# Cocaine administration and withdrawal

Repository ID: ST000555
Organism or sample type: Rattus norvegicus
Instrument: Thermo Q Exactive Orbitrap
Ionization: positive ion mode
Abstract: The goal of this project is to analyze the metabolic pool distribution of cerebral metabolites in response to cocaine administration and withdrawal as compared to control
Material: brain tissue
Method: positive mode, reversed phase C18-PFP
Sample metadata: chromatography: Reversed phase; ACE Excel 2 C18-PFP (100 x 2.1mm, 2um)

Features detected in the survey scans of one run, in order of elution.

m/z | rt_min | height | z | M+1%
97.0 | 0.44 | 4.3e4 | - | -
154.7 | 0.51 | 1.3e5 | - | -
308.2 | 0.53 | 5.9e4 | - | -
156.4 | 0.54 | 6.2e4 | - | -
515.8 | 0.54 | 4.1e4 | 1 | 50
268.9 | 0.54 | 3.6e4 | - | -
134.1 | 0.54 | 8.3e4 | - | -
304.0 | 0.54 | 4.6e4 | - | -
264.8 | 0.54 | 3.8e4 | - | -
189.0 | 0.54 | 3.6e4 | - | -
256.0 | 0.54 | 3.4e4 | - | -
261.9 | 0.54 | 3.3e4 | - | -
282.8 | 0.54 | 3.3e4 | - | -
530.0 | 0.54 | 3.2e4 | - | -
252.1 | 0.54 | 2.9e4 | - | -
194.8 | 0.55 | 1.2e5 | - | -
192.9 | 0.55 | 8.9e4 | - | -
400.6 | 0.55 | 6.3e4 | - | -
262.8 | 0.55 | 6.3e4 | - | -
184.1 | 0.55 | 5.1e4 | - | -
414.6 | 0.55 | 4.9e4 | - | -
557.7 | 0.55 | 4.6e4 | 1 | 39
670.7 | 0.55 | 4.5e4 | - | -
513.9 | 0.55 | 4.3e4 | - | -
252.4 | 0.55 | 3.9e4 | - | -
445.8 | 0.55 | 3.8e4 | - | -
472.9 | 0.55 | 3.7e4 | - | -
486.6 | 0.55 | 3.7e4 | - | -
616.1 | 0.55 | 3.4e4 | - | -
716.9 | 0.55 | 3.2e4 | - | -
638.9 | 0.55 | 3.0e4 | - | -
438.9 | 0.55 | 2.8e4 | - | -
135.1 | 0.56 | 1.3e5 | - | -
248.0 | 0.56 | 9.7e4 | - | -
304.6 | 0.56 | 8.6e4 | - | -
254.7 | 0.56 | 6.9e4 | - | -
161.1 | 0.56 | 6.5e4 | - | -
249.9 | 0.56 | 6.2e4 | - | -
416.5 | 0.56 | 5.8e4 | - | -
217.0 | 0.56 | 5.8e4 | - | -
401.7 | 0.56 | 5.5e4 | - | -
437.9 | 0.56 | 4.3e4 | - | -
466.2 | 0.56 | 4.3e4 | - | -
246.2 | 0.56 | 4.1e4 | - | -
86.3 | 0.56 | 4.0e4 | - | -
502.2 | 0.56 | 4.0e4 | - | -
204.1 | 0.56 | 3.8e4 | - | -
439.9 | 0.56 | 3.7e4 | 1 | 30
203.1 | 0.56 | 3.6e4 | - | -
347.7 | 0.56 | 3.6e4 | - | -
443.8 | 0.56 | 3.6e4 | - | -
422.4 | 0.56 | 3.4e4 | - | -
525.6 | 0.56 | 3.4e4 | - | -
206.2 | 0.56 | 3.4e4 | - | -
317.9 | 0.56 | 3.2e4 | - | -
424.0 | 0.56 | 3.0e4 | - | -
688.8 | 0.56 | 3.0e4 | - | -
423.2 | 0.56 | 3.0e4 | - | -
317.0 | 0.56 | 2.9e4 | - | -
251.1 | 0.56 | 1.1e5 | - | -
248.8 | 0.56 | 1.0e5 | - | -
192.3 | 0.56 | 4.9e4 | - | -
472.2 | 0.56 | 4.2e4 | - | -
231.0 | 0.56 | 4.0e4 | - | -
470.4 | 0.56 | 3.6e4 | - | -
665.8 | 0.56 | 3.5e4 | - | -
436.9 | 0.56 | 3.4e4 | - | -
585.6 | 0.56 | 3.2e4 | - | -
514.9 | 0.56 | 3.1e4 | - | -
554.8 | 0.56 | 2.8e4 | - | -
458.6 | 0.56 | 2.8e4 | - | -
414.0 | 0.56 | 2.7e4 | - | -
316.4 | 0.56 | 2.7e4 | - | -
704.4 | 0.56 | 2.7e4 | - | -
643.1 | 0.56 | 2.7e4 | - | -
271.0 | 0.56 | 2.7e4 | - | -
348.7 | 0.56 | 2.7e4 | - | -
431.7 | 0.56 | 2.7e4 | - | -
657.6 | 0.56 | 2.6e4 | - | -
549.2 | 0.57 | 3.9e4 | - | -
415.7 | 0.57 | 3.9e4 | - | -
305.6 | 0.57 | 3.7e4 | - | -
445.2 | 0.57 | 3.3e4 | - | -
543.6 | 0.57 | 3.2e4 | - | -
213.0 | 0.57 | 2.9e4 | - | -
500.4 | 0.57 | 2.8e4 | - | -
301.0 | 0.58 | 5.4e4 | - | -
318.7 | 0.58 | 4.9e4 | - | -
260.9 | 0.58 | 4.5e4 | - | -
599.9 | 0.58 | 4.3e4 | - | -
302.9 | 0.58 | 3.6e4 | - | -
544.2 | 0.58 | 3.5e4 | - | -
677.7 | 0.58 | 3.3e4 | - | -
488.1 | 0.58 | 2.9e4 | - | -
582.7 | 0.58 | 2.9e4 | - | -
429.9 | 0.58 | 2.9e4 | - | -
357.0 | 0.58 | 2.8e4 | - | -
684.6 | 0.58 | 2.7e4 | - | -
215.2 | 0.59 | 6.9e4 | - | -
388.8 | 0.59 | 3.0e4 | - | -
298.3 | 0.59 | 2.9e4 | - | -
321.8 | 0.59 | 2.8e4 | - | -
309.2 | 0.59 | 2.7e4 | - | -
224.1 | 0.59 | 3.9e4 | - | -
602.7 | 0.59 | 2.8e4 | - | -
112.2 | 0.59 | 2.8e4 | - | -
503.0 | 0.59 | 2.7e4 | - | -
709.1 | 0.60 | 2.7e4 | - | -
171.0 | 0.61 | 1.2e5 | - | -
952.0 | 0.61 | 3.1e4 | - | -
85.1 | 0.61 | 1.0e5 | - | -
159.1 | 0.61 | 9.1e4 | - | -
630.7 | 0.61 | 8.2e4 | - | -
798.6 | 0.61 | 6.0e4 | - | -
682.5 | 0.61 | 5.1e4 | - | -
854.0 | 0.61 | 4.8e4 | - | -
850.6 | 0.61 | 4.8e4 | - | -
610.8 | 0.61 | 4.6e4 | - | -
716.4 | 0.61 | 4.5e4 | - | -
154.0 | 0.61 | 4.2e4 | - | -
698.0 | 0.61 | 4.1e4 | - | -
706.0 | 0.61 | 3.6e4 | - | -
458.8 | 0.61 | 3.1e4 | - | -
800.6 | 0.61 | 3.0e4 | - | -
887.7 | 0.61 | 2.9e4 | - | -
714.6 | 0.62 | 1.1e5 | - | -
646.7 | 0.62 | 1.1e5 | 1 | 31
510.7 | 0.62 | 1.0e5 | - | -
562.7 | 0.62 | 9.5e4 | 1 | 42
662.4 | 0.62 | 9.3e4 | - | -
594.7 | 0.62 | 8.3e4 | 1 | 48
678.7 | 0.62 | 6.5e4 | 1 | 62
526.8 | 0.62 | 6.5e4 | - | -
782.4 | 0.62 | 6.0e4 | - | -
732.6 | 0.62 | 5.6e4 | - | -
596.8 | 0.62 | 5.5e4 | - | -
766.6 | 0.62 | 5.5e4 | - | -
814.5 | 0.62 | 5.3e4 | 1 | 67
190.4 | 0.62 | 5.2e4 | - | -
707.9 | 0.62 | 4.4e4 | - | -
868.4 | 0.62 | 3.9e4 | - | -
598.7 | 0.62 | 3.8e4 | - | -
655.9 | 0.62 | 3.7e4 | - | -
755.6 | 0.62 | 3.1e4 | - | -
667.5 | 0.62 | 3.0e4 | - | -
998.8 | 0.62 | 2.9e4 | - | -
578.7 | 0.63 | 1.3e5 | 1 | 32
243.0 | 0.63 | 1.2e5 | - | -
478.7 | 0.63 | 1.2e5 | 1 | 35
442.7 | 0.63 | 1.1e5 | - | -
662.8 | 0.63 | 9.7e4 | 1 | 48
546.8 | 0.63 | 7.6e4 | 1 | 55
310.9 | 0.63 | 6.7e4 | - | -
698.6 | 0.63 | 6.5e4 | - | -
730.7 | 0.63 | 6.1e4 | - | -
496.7 | 0.63 | 6.1e4 | - | -
528.6 | 0.63 | 6.0e4 | - | -
671.6 | 0.63 | 5.9e4 | 1 | 46
632.7 | 0.63 | 4.6e4 | - | -
689.3 | 0.63 | 4.2e4 | - | -
503.8 | 0.63 | 4.1e4 | - | -
629.6 | 0.63 | 3.7e4 | - | -
344.9 | 0.63 | 3.5e4 | - | -
673.4 | 0.63 | 3.4e4 | - | -
428.7 | 0.63 | 3.4e4 | - | -
723.8 | 0.63 | 3.3e4 | - | -
573.0 | 0.63 | 3.2e4 | - | -
973.5 | 0.63 | 3.2e4 | - | -
694.3 | 0.63 | 2.8e4 | - | -
232.1 | 0.63 | 1.0e5 | - | -
603.8 | 0.63 | 7.9e4 | 1 | 44
587.8 | 0.63 | 7.8e4 | 1 | 49
535.9 | 0.63 | 7.4e4 | - | -
109.0 | 0.63 | 7.1e4 | - | -
462.8 | 0.63 | 6.7e4 | - | -
614.7 | 0.63 | 6.5e4 | - | -
648.7 | 0.63 | 6.3e4 | - | -
610.3 | 0.63 | 5.5e4 | - | -
530.5 | 0.63 | 5.2e4 | - | -
974.5 | 0.63 | 5.1e4 | - | -
901.7 | 0.63 | 4.9e4 | 1 | 76
580.8 | 0.63 | 4.9e4 | - | -
920.9 | 0.63 | 4.6e4 | 1 | 73
200.2 | 0.63 | 4.5e4 | - | -
480.8 | 0.63 | 4.5e4 | - | -
612.8 | 0.63 | 4.4e4 | - | -
918.6 | 0.63 | 4.2e4 | - | -
660.8 | 0.63 | 4.1e4 | - | -
797.9 | 0.63 | 4.1e4 | - | -
467.6 | 0.63 | 4.1e4 | - | -
606.0 | 0.63 | 4.0e4 | - | -
750.6 | 0.63 | 4.0e4 | - | -
712.4 | 0.63 | 4.0e4 | - | -
763.4 | 0.63 | 3.9e4 | - | -
637.2 | 0.63 | 3.9e4 | - | -
619.9 | 0.63 | 3.9e4 | - | -
680.8 | 0.63 | 3.9e4 | - | -
436.0 | 0.63 | 3.9e4 | - | -
956.3 | 0.63 | 3.8e4 | - | -
571.9 | 0.63 | 3.8e4 | - | -
539.2 | 0.63 | 3.7e4 | - | -
834.5 | 0.63 | 3.7e4 | - | -
739.7 | 0.63 | 3.7e4 | - | -
655.0 | 0.63 | 3.6e4 | - | -
483.9 | 0.63 | 3.5e4 | - | -
603.0 | 0.63 | 3.4e4 | - | -
196.1 | 0.63 | 3.3e4 | - | -
623.5 | 0.63 | 3.2e4 | - | -
587.0 | 0.63 | 3.1e4 | - | -
520.9 | 0.63 | 3.1e4 | - | -
683.0 | 0.63 | 3.1e4 | - | -
565.8 | 0.63 | 2.9e4 | - | -
634.4 | 0.63 | 2.6e4 | - | -
967.6 | 0.64 | 8.9e4 | 1 | 44
855.5 | 0.64 | 8.4e4 | - | -
942.6 | 0.64 | 8.3e4 | 1 | 57
941.6 | 0.64 | 8.2e4 | - | -
707.3 | 0.64 | 7.6e4 | - | -
916.5 | 0.64 | 7.2e4 | - | -
936.9 | 0.64 | 7.1e4 | 1 | 55
998.4 | 0.64 | 7.0e4 | - | -
923.8 | 0.64 | 7.0e4 | 1 | 76
858.7 | 0.64 | 6.9e4 | - | -
832.6 | 0.64 | 6.9e4 | - | -
887.9 | 0.64 | 6.8e4 | 1 | 62
959.0 | 0.64 | 6.7e4 | - | -
994.4 | 0.64 | 6.7e4 | - | -
932.8 | 0.64 | 6.7e4 | - | -
873.7 | 0.64 | 6.6e4 | - | -
962.2 | 0.64 | 6.6e4 | 1 | 92
746.7 | 0.64 | 6.6e4 | - | -
905.5 | 0.64 | 6.4e4 | - | -
954.7 | 0.64 | 6.4e4 | 1 | 79
811.8 | 0.64 | 6.4e4 | - | -
889.9 | 0.64 | 6.4e4 | 1 | 64
607.9 | 0.64 | 6.3e4 | - | -
736.8 | 0.64 | 6.3e4 | - | -
979.9 | 0.64 | 6.2e4 | - | -
775.7 | 0.64 | 6.0e4 | - | -
927.0 | 0.64 | 6.0e4 | 1 | 73
677.1 | 0.64 | 6.0e4 | - | -
841.6 | 0.64 | 6.0e4 | 1 | 61
818.4 | 0.64 | 5.9e4 | 1 | 75
799.9 | 0.64 | 5.9e4 | - | -
745.9 | 0.64 | 5.8e4 | - | -
914.8 | 0.64 | 5.8e4 | - | -
708.7 | 0.64 | 5.7e4 | - | -
611.8 | 0.64 | 5.7e4 | - | -
906.9 | 0.64 | 5.5e4 | 1 | 83
685.6 | 0.64 | 5.5e4 | - | -
651.9 | 0.64 | 5.5e4 | - | -
672.7 | 0.64 | 5.5e4 | - | -
881.2 | 0.64 | 5.5e4 | - | -
843.4 | 0.64 | 5.4e4 | - | -
545.7 | 0.64 | 5.4e4 | - | -
817.4 | 0.64 | 5.4e4 | - | -
831.0 | 0.64 | 5.3e4 | - | -
801.8 | 0.64 | 5.3e4 | - | -
718.5 | 0.64 | 5.2e4 | - | -
879.8 | 0.64 | 5.2e4 | - | -
646.1 | 0.64 | 5.2e4 | - | -
689.8 | 0.64 | 5.2e4 | - | -
895.4 | 0.64 | 5.2e4 | 1 | 66
897.1 | 0.64 | 5.2e4 | - | -
653.9 | 0.64 | 5.2e4 | - | -
710.7 | 0.64 | 5.2e4 | - | -
908.6 | 0.64 | 5.1e4 | - | -
496.1 | 0.64 | 5.1e4 | - | -
891.8 | 0.64 | 5.1e4 | 1 | 56
854.3 | 0.64 | 5.0e4 | - | -
860.7 | 0.64 | 4.9e4 | 1 | 86
929.4 | 0.64 | 4.9e4 | 1 | 88
703.2 | 0.64 | 4.9e4 | - | -
621.7 | 0.64 | 4.8e4 | - | -
904.7 | 0.64 | 4.8e4 | - | -
591.3 | 0.64 | 4.8e4 | - | -
822.1 | 0.64 | 4.8e4 | 1 | 62
523.0 | 0.64 | 4.8e4 | - | -
774.8 | 0.64 | 4.7e4 | - | -
808.2 | 0.64 | 4.7e4 | 1 | 82
793.8 | 0.64 | 4.7e4 | - | -
570.9 | 0.64 | 4.7e4 | - | -
577.1 | 0.64 | 4.6e4 | - | -
695.5 | 0.64 | 4.5e4 | - | -
948.5 | 0.64 | 4.5e4 | - | -
543.8 | 0.64 | 4.5e4 | - | -
537.7 | 0.64 | 4.5e4 | - | -
725.1 | 0.64 | 4.4e4 | - | -
625.5 | 0.64 | 4.4e4 | - | -
772.3 | 0.64 | 4.4e4 | - | -
559.1 | 0.64 | 4.4e4 | - | -
567.8 | 0.64 | 4.4e4 | - | -
953.5 | 0.64 | 4.3e4 | - | -
560.8 | 0.64 | 4.3e4 | - | -
555.9 | 0.64 | 4.3e4 | - | -
574.0 | 0.64 | 4.1e4 | - | -
626.7 | 0.64 | 4.1e4 | - | -
893.4 | 0.64 | 4.1e4 | - | -
990.2 | 0.64 | 4.0e4 | - | -
932.3 | 0.64 | 4.0e4 | - | -
852.3 | 0.64 | 4.0e4 | - | -
785.8 | 0.64 | 4.0e4 | - | -
623.9 | 0.64 | 4.0e4 | - | -
669.3 | 0.64 | 3.9e4 | - | -
961.6 | 0.64 | 3.8e4 | - | -
925.5 | 0.64 | 3.8e4 | - | -
765.1 | 0.64 | 3.8e4 | - | -
533.9 | 0.64 | 3.8e4 | - | -
826.1 | 0.64 | 3.7e4 | - | -
505.9 | 0.64 | 3.7e4 | - | -
511.8 | 0.64 | 3.7e4 | - | -
559.9 | 0.64 | 3.6e4 | - | -
859.4 | 0.64 | 3.6e4 | - | -
583.1 | 0.64 | 3.6e4 | - | -
840.7 | 0.64 | 3.6e4 | - | -
452.0 | 0.64 | 3.6e4 | - | -
529.6 | 0.64 | 3.6e4 | - | -
784.8 | 0.64 | 3.6e4 | - | -
352.1 | 0.64 | 3.6e4 | - | -
757.2 | 0.64 | 3.6e4 | - | -
642.1 | 0.64 | 3.5e4 | - | -
983.6 | 0.64 | 3.5e4 | - | -
769.7 | 0.64 | 3.4e4 | - | -
589.7 | 0.64 | 3.4e4 | - | -
650.9 | 0.64 | 3.4e4 | - | -
759.5 | 0.64 | 3.3e4 | - | -
616.9 | 0.64 | 3.3e4 | - | -
578.0 | 0.64 | 3.3e4 | - | -
761.5 | 0.64 | 3.3e4 | - | -
521.8 | 0.64 | 3.2e4 | - | -
847.9 | 0.64 | 3.1e4 | - | -
419.8 | 0.64 | 3.1e4 | - | -
464.8 | 0.64 | 3.1e4 | - | -
728.6 | 0.64 | 3.0e4 | - | -
743.0 | 0.64 | 3.0e4 | - | -
725.7 | 0.64 | 3.0e4 | - | -
624.7 | 0.64 | 3.0e4 | - | -
453.9 | 0.64 | 2.9e4 | - | -
114.2 | 0.64 | 1.2e5 | - | -
318.2 | 0.64 | 1.0e5 | - | -
981.9 | 0.64 | 7.7e4 | - | -
227.1 | 0.64 | 6.9e4 | - | -
798.4 | 0.64 | 6.8e4 | - | -
935.0 | 0.64 | 6.6e4 | 1 | 35
996.0 | 0.64 | 6.5e4 | 1 | 58
944.9 | 0.64 | 6.0e4 | - | -
290.1 | 0.64 | 5.9e4 | - | -
831.4 | 0.64 | 5.6e4 | - | -
991.3 | 0.64 | 5.5e4 | 1 | 64
986.3 | 0.64 | 5.4e4 | 1 | 58
777.4 | 0.64 | 5.4e4 | 1 | 70
844.6 | 0.64 | 5.3e4 | - | -
837.8 | 0.64 | 5.3e4 | - | -
639.5 | 0.64 | 5.1e4 | 1 | 62
866.0 | 0.64 | 5.0e4 | - | -
860.1 | 0.64 | 5.0e4 | 1 | 85
751.8 | 0.64 | 4.8e4 | - | -
912.2 | 0.64 | 4.8e4 | - | -
763.8 | 0.64 | 4.7e4 | - | -
371.0 | 0.64 | 4.6e4 | - | -
824.1 | 0.64 | 4.5e4 | - | -
919.7 | 0.64 | 4.4e4 | - | -
681.4 | 0.64 | 4.3e4 | - | -
753.9 | 0.64 | 4.2e4 | - | -
807.4 | 0.64 | 4.0e4 | - | -
790.9 | 0.64 | 3.9e4 | - | -
705.4 | 0.64 | 3.8e4 | - | -
591.8 | 0.64 | 3.6e4 | - | -
846.9 | 0.64 | 3.3e4 | - | -
758.7 | 0.64 | 3.3e4 | - | -
600.8 | 0.64 | 3.3e4 | - | -
876.9 | 0.64 | 3.2e4 | - | -
635.5 | 0.64 | 3.0e4 | - | -
722.8 | 0.64 | 3.0e4 | - | -
315.8 | 0.65 | 1.3e5 | - | -
201.1 | 0.65 | 1.3e5 | - | -
123.8 | 0.65 | 1.0e5 | - | -
267.1 | 0.65 | 8.8e4 | - | -
999.5 | 0.65 | 8.7e4 | - | -
320.8 | 0.65 | 8.3e4 | - | -
337.3 | 0.65 | 7.4e4 | - | -
848.7 | 0.65 | 7.1e4 | - | -
856.9 | 0.65 | 7.0e4 | 1 | 87
803.4 | 0.65 | 6.9e4 | 1 | 67
482.0 | 0.65 | 6.9e4 | - | -
524.0 | 0.65 | 6.8e4 | 1 | 40
988.0 | 0.65 | 6.4e4 | 1 | 65
980.9 | 0.65 | 6.3e4 | - | -
238.2 | 0.65 | 6.3e4 | - | -
949.6 | 0.65 | 6.3e4 | - | -
876.2 | 0.65 | 6.1e4 | 1 | 60
915.3 | 0.65 | 6.0e4 | - | -
532.9 | 0.65 | 6.0e4 | - | -
900.5 | 0.65 | 5.9e4 | - | -
931.8 | 0.65 | 5.9e4 | - | -
553.9 | 0.65 | 5.8e4 | - | -
575.0 | 0.65 | 5.7e4 | - | -
976.6 | 0.65 | 5.6e4 | - | -
823.7 | 0.65 | 5.5e4 | - | -
847.4 | 0.65 | 5.5e4 | - | -
